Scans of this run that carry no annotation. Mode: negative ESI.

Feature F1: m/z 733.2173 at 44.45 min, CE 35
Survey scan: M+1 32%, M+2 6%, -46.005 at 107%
269.1005 57
545.2072 130
546.2468 97
563.2996 186
564.4066 64
605.2577 100
606.2918 42
647.0838 26
689.1871 999
714.4636 21
715.2228 37

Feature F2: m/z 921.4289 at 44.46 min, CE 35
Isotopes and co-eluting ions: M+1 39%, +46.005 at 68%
371.2344 172
372.2302 288
387.1000 110
431.2064 130
453.1191 113
503.3142 465
504.2940 831
506.5141 108
507.2750 165
519.1162 116
542.4716 123
597.3287 132
612.9282 132
670.0001 107
699.4804 284
723.3702 189
744.4938 793
745.3969 500
759.3871 895
763.1375 168
774.8585 108
787.4633 148
833.7313 242
834.8023 351
835.6219 230
837.4628 163
858.3651 262
861.4254 140
867.4446 245
875.2530 167
877.1561 999
878.1166 173
900.8285 167
902.4341 215
903.4005 894
904.0257 107

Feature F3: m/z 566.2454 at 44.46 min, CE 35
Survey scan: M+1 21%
172.1476 74
270.0993 315
271.0220 163
272.1735 324
288.1537 334
307.0159 129
328.2197 90
337.7484 176
339.8671 132
345.3610 259
347.9135 192
355.2955 57
361.2661 248
362.1783 133
372.3409 108
388.3670 150
403.1072 78
406.4069 133
434.4357 121
447.2686 66
482.0519 74
505.3374 179
507.0855 216
520.3743 208
523.2862 137
524.5278 99
538.4001 74
547.5727 999
548.4222 526
549.5450 95

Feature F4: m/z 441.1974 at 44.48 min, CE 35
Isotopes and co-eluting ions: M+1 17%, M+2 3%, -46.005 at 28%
279.3337 24
323.9562 21
330.3792 27
345.2074 37
347.1823 24
395.3086 999
423.0765 27

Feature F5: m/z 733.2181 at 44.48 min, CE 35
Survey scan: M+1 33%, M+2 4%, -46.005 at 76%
269.1658 66
545.2157 189
546.3133 56
556.5284 33
563.2985 268
564.3568 67
605.2200 138
606.2853 41
688.7308 59
689.3466 999
714.4510 21

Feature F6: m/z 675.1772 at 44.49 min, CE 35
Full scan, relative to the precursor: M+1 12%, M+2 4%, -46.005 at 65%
219.1778 32
250.9587 33
257.1598 50
275.2989 36
279.3211 34
327.2751 55
335.1613 313
369.2613 39
400.4576 67
416.3187 78
417.2798 76
423.3550 60
481.3673 98
487.2874 84
491.5780 81
525.5960 47
555.1632 31
559.2884 35
564.4887 85
565.3680 38
571.5699 42
574.5909 55
585.6093 153
587.3299 48
589.4955 79
590.6181 89
599.3928 107
614.2939 41
615.1790 251
619.0612 43
631.4640 32
638.9029 35
643.4434 474
645.4293 44
656.3183 63
657.4642 999

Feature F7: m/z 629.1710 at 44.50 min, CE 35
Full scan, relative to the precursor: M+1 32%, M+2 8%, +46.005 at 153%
253.0758 133
256.1839 149
269.0414 106
279.2488 89
299.1883 368
304.1189 96
334.3613 115
337.1416 82
350.8947 81
353.3643 159
387.3484 218
395.6633 89
410.3647 108
411.1661 152
413.2059 99
417.3132 154
421.0807 115
453.2001 222
471.2971 111
487.5206 87
496.4476 391
508.3318 606
520.2617 105
523.2460 100
541.4916 109
550.3176 82
565.1711 99
567.2327 101
568.5950 161
569.4049 108
581.7430 126
583.4114 198
584.3731 849
585.4800 810
610.2917 999
611.1049 823

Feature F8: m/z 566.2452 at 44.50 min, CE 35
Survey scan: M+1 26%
228.9316 50
269.1479 142
271.2781 999
271.9502 919
275.9987 78
283.9753 115
296.0664 66
301.2706 132
362.3426 136
384.3694 97
433.1741 57
434.2403 67
479.4084 33
488.3742 101
505.4695 445
518.3049 465
522.9333 142
524.1131 94
529.7281 186
536.1912 235
537.1503 120
538.3844 405
547.7938 852
548.6478 153

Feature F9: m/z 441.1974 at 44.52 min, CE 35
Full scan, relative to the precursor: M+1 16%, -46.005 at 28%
395.2553 999

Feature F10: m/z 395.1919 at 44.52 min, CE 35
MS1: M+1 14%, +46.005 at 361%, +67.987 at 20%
161.0317 92
233.1488 26
263.1478 999
293.2203 25

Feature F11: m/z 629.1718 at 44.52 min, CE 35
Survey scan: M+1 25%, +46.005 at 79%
259.1451 214
272.9088 137
283.0312 375
291.0593 309
337.1659 131
347.0284 393
373.3491 194
387.3402 679
393.1553 223
400.1514 157
411.2750 636
418.2924 235
424.1236 202
444.1852 149
445.2267 445
451.3127 187
452.3013 168
453.3284 841
456.9907 130
463.9388 193
465.1632 276
478.2804 167
484.3894 186
496.4911 157
501.2858 207
508.3289 999
509.3793 440
511.2062 221
546.2621 141
579.3820 279
584.5293 316
585.3141 892
596.1843 632
600.5414 170
610.3820 514
611.3890 780

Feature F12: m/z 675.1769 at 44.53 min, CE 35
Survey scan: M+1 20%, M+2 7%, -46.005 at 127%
241.1178 52
275.2947 41
325.0056 23
330.3530 49
335.2100 196
352.7840 38
375.3613 26
385.7825 98
398.2900 117
467.1157 21
469.6725 44
487.3849 127
499.3654 67
505.4777 131
507.5120 29
524.1854 67
539.4019 64
540.5890 28
542.5086 23
545.3240 91
547.4910 89
555.6325 36
561.4870 32
575.5951 85
584.3098 56
595.6597 95
599.4546 24
613.4052 59
614.1417 88
615.4223 417
630.5272 45
631.5445 215
639.5378 35
643.4015 979
657.3404 999
658.0128 35

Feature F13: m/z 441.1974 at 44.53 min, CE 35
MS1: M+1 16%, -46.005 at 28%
192.0263 27
306.2606 23
310.3134 36
327.2841 22
337.9236 31
355.4373 24
382.1819 89
395.3692 999
396.3621 911
398.7379 79
428.2433 49

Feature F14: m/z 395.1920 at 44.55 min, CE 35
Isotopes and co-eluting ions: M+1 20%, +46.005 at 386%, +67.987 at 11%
160.9401 97
233.1251 23
263.1382 999
293.0800 21

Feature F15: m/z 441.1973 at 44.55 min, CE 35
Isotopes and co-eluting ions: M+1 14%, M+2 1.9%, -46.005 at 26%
395.2597 378
396.2268 999

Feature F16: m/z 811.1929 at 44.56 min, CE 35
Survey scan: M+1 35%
767.3080 999
768.3977 26

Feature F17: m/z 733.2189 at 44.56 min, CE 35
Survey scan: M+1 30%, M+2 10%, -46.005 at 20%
268.8975 33
455.4462 26
466.1978 20
541.3849 26
545.9930 37
547.4574 35
555.3604 52
557.3820 103
563.5672 22
564.5627 50
565.3577 83
569.7902 26
571.4193 32
607.2003 36
613.2342 129
644.4672 23
671.7412 26
672.5836 40
673.9890 25
683.2438 20
690.2254 999
708.2972 22
712.1007 66
715.6357 79
716.4407 174

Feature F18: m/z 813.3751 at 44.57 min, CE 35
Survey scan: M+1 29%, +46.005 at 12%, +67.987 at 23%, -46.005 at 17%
681.5601 27
765.1263 22
767.2538 46
768.7418 216
769.3498 999
777.3599 24
795.4549 25

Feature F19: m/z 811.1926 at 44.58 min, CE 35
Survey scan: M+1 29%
767.2822 999
768.2400 29

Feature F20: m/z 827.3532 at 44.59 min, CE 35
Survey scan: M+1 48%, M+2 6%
387.2518 192
395.2161 86
432.7837 100
433.3989 999
485.3077 130
501.1968 514
504.1375 89
611.4218 87
618.7523 96
646.3491 125
650.5158 116
653.4915 86
664.3884 233
665.3769 235
678.3504 315
681.3637 87
692.3304 83
695.5262 100
707.5457 156
711.6066 161
735.6368 158
736.4275 278
740.2422 173
741.2662 359
753.5317 83
755.4444 103
764.8028 217
766.2579 179
767.1766 153
777.4858 147
781.3655 88
782.5591 571
783.2457 657
791.1332 191
808.4013 542
809.2597 608

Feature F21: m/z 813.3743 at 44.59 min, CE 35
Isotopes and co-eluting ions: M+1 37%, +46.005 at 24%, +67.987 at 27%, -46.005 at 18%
651.4374 24
767.1921 30
769.3201 999
795.3454 23

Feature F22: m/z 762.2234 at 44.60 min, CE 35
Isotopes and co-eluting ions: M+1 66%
345.2145 22
365.2125 23
449.2411 29
486.2277 21
546.0956 34
553.2455 55
554.1802 45
557.5529 40
563.4794 76
585.4100 24
593.1172 45
599.2772 999
600.3079 503
641.2835 174
642.9686 30
671.1075 69
672.0098 39
676.1230 33
700.0475 30
701.2505 88
702.3769 101
713.3639 23
716.8284 58
718.1824 614
734.0985 24
739.7544 22
742.9419 74
743.6677 55
744.4848 63

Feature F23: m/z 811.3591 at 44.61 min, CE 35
767.2908 999

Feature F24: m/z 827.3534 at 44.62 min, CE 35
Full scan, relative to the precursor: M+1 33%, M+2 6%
387.0704 396
388.2785 192
395.2574 187
417.0964 142
433.3353 458
457.2143 163
486.5003 119
501.1717 363
562.7287 115
563.3354 170
579.4983 103
580.8953 144
634.0656 245
635.4704 160
649.8347 103
650.6802 102
651.6750 154
656.9815 230
663.2078 224
670.2217 157
681.5032 123
687.3544 201
705.6566 198
707.3441 558
734.5099 117
736.0740 111
739.2832 135
741.4991 400
747.9573 106
765.0537 265
780.9113 133
782.3044 478
783.2767 395
795.7495 249
808.5683 297
809.5649 999

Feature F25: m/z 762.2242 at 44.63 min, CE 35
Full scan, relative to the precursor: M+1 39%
301.2455 23
395.2365 38
399.4090 26
431.2333 22
553.2440 70
563.3323 77
575.2346 28
593.5024 38
599.2437 999
600.3760 358
641.3857 86
642.4136 55
653.5032 26
654.3362 24
671.3826 81
681.3583 26
701.3145 238
702.3948 42
713.5375 22
714.5176 25
717.5248 60
718.3242 274
743.3791 74
744.4042 76

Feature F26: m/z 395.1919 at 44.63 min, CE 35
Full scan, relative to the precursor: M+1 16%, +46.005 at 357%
159.0364 21
161.0491 111
161.9463 42
233.0049 34
263.1187 701
264.2372 999

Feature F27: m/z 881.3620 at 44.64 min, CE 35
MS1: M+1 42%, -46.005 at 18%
325.1844 87
370.0514 111
387.2611 171
418.4593 94
479.9535 136
487.2124 214
564.3510 87
565.3469 144
606.6827 104
611.5723 155
673.2469 99
675.3694 267
703.4368 272
706.6641 236
707.6154 123
719.4088 158
721.5835 124
722.4570 129
751.5464 360
761.2766 221
762.5475 87
763.4469 108
785.2656 100
793.4765 175
796.7791 90
797.5604 140
820.6318 276
823.1899 108
829.5038 200
838.9147 999
839.5578 314
847.3128 256
855.8017 189
864.3677 373
865.4255 344
867.5422 169

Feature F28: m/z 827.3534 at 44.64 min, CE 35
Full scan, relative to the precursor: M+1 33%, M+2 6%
323.2495 418
387.2288 541
395.2025 453
430.8986 189
433.1063 310
434.3311 298
501.0078 256
502.1699 333
505.1433 188
508.3119 129
528.1173 105
531.2011 115
563.3906 151
581.3112 313
607.5474 265
627.9496 115
647.3304 213
651.5256 306
664.2260 117
665.5782 154
692.0663 124
696.2609 429
707.4982 229
726.4839 119
737.3198 215
741.4565 311
749.5353 152
765.8521 171
773.4264 245
782.9967 107
783.8002 642
784.4686 377
798.3027 143
805.9987 204
809.5029 710
810.5097 999

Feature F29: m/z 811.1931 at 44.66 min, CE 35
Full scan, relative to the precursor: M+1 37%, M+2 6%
767.2650 999

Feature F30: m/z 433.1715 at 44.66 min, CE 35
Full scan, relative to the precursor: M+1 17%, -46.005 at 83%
269.0197 89
270.0971 104
271.1735 88
387.2285 999
395.3316 46

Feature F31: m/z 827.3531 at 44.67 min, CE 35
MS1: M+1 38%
306.2758 271
347.2319 119
370.7474 168
387.2188 296
434.0803 191
456.3808 136
471.5565 145
488.5366 278
489.1959 170
538.3328 176
582.4478 139
600.2086 149
604.5202 302
620.5510 208
665.5653 512
672.3268 157
673.2823 138
684.5555 264
696.4285 174
706.8422 265
708.5670 247
722.1180 120
729.4310 157
737.2908 151
742.4223 253
753.9689 162
778.3030 206
779.5661 251
782.0500 120
783.1362 172
784.2429 522
792.3707 203
797.4197 513
800.3826 219
809.5084 693
810.3471 999

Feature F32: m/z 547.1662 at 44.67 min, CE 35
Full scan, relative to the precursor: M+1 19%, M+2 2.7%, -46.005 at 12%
178.9975 82
223.0022 36
323.1885 270
324.8849 229
341.1165 999
385.2374 234
401.6583 40
402.3232 34
415.3278 49
418.1195 27
425.3985 20
441.2761 24
456.9664 22
461.1934 46
491.0588 20
492.4421 36
501.0692 135
503.1949 314
505.4349 36
513.4816 22
529.3959 71

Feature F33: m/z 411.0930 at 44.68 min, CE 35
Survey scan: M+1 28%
120.9523 67
140.9063 44
142.8440 135
159.0872 54
163.0885 35
168.9906 117
183.1054 175
185.1905 45
235.1730 29
241.0708 999
242.0420 494
243.1054 691
243.9626 82
256.9663 75
258.9725 101
267.1802 150
288.0623 46
315.1342 43
364.2354 121
367.3582 176
369.2630 85
393.1029 392

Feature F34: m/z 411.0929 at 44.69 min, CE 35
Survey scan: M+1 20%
138.8288 27
152.8790 49
159.1310 66
182.1644 42
233.8654 83
241.0687 862
241.9203 579
243.0858 999
257.0265 56
293.1472 20
325.1531 75
327.3229 182
328.2824 90
365.0213 163
366.6805 182
367.2846 731
379.2255 80
382.8078 143
392.6664 46
396.4251 88

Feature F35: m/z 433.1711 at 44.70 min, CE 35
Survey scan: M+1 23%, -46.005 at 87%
269.1031 86
270.1086 161
271.0811 93
387.1461 999
395.1982 23

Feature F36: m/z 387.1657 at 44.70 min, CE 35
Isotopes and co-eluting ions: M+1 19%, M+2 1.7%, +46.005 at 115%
181.1268 77
183.1465 263
207.2416 23
225.0800 335
327.2172 999
345.1871 644

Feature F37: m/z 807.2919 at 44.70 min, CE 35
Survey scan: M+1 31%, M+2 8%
335.4103 113
399.2427 104
447.2767 153
467.3096 89
485.4270 101
487.5035 183
537.2200 120
546.5317 150
565.3914 154
603.4547 133
627.3779 90
628.2877 149
629.6863 129
630.7382 274
631.4620 516
632.5921 290
659.3940 242
663.5178 141
686.4088 358
687.4688 156
689.1937 144
709.4462 499
711.2621 126
720.7778 171
728.9529 163
744.5386 198
756.4937 160
763.3101 690
765.2221 99
769.2919 122
775.5649 507
777.2765 159
784.4509 348
785.5629 159
788.2880 423
789.2175 999

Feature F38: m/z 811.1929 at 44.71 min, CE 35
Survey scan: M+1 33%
767.2656 999
778.3816 25

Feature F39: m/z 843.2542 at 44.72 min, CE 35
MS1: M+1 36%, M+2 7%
311.2323 40
343.4140 51
367.1251 162
410.9427 171
432.9971 40
487.1589 79
515.0412 72
537.2082 37
565.2825 41
592.5228 103
593.3179 58
594.9200 41
617.4446 84
639.3574 108
664.5200 42
665.5067 144
666.6497 160
667.5961 195
680.9481 51
690.9852 133
703.3328 42
710.4756 42
721.1790 76
748.2686 44
752.5844 42
757.3344 232
761.2301 104
775.0594 57
781.5932 95
796.3026 70
798.4387 285
799.3955 97
807.7689 46
823.1708 59
824.4586 497
825.5220 999

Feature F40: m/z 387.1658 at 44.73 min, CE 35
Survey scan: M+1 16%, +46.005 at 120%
181.2229 29
183.0945 211
207.1860 22
225.1574 233
327.1420 999
341.1259 24
345.2432 687

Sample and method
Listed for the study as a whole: Petroselinum crispum, blank sample
Acquired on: LTQ-FT (Thermo Fisher Scientific)
Sample: organism: Petroselinum crispum; treatment: cultivation shelf grown; tissue: shoot
Data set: LC-MS analysis of parsley
Repository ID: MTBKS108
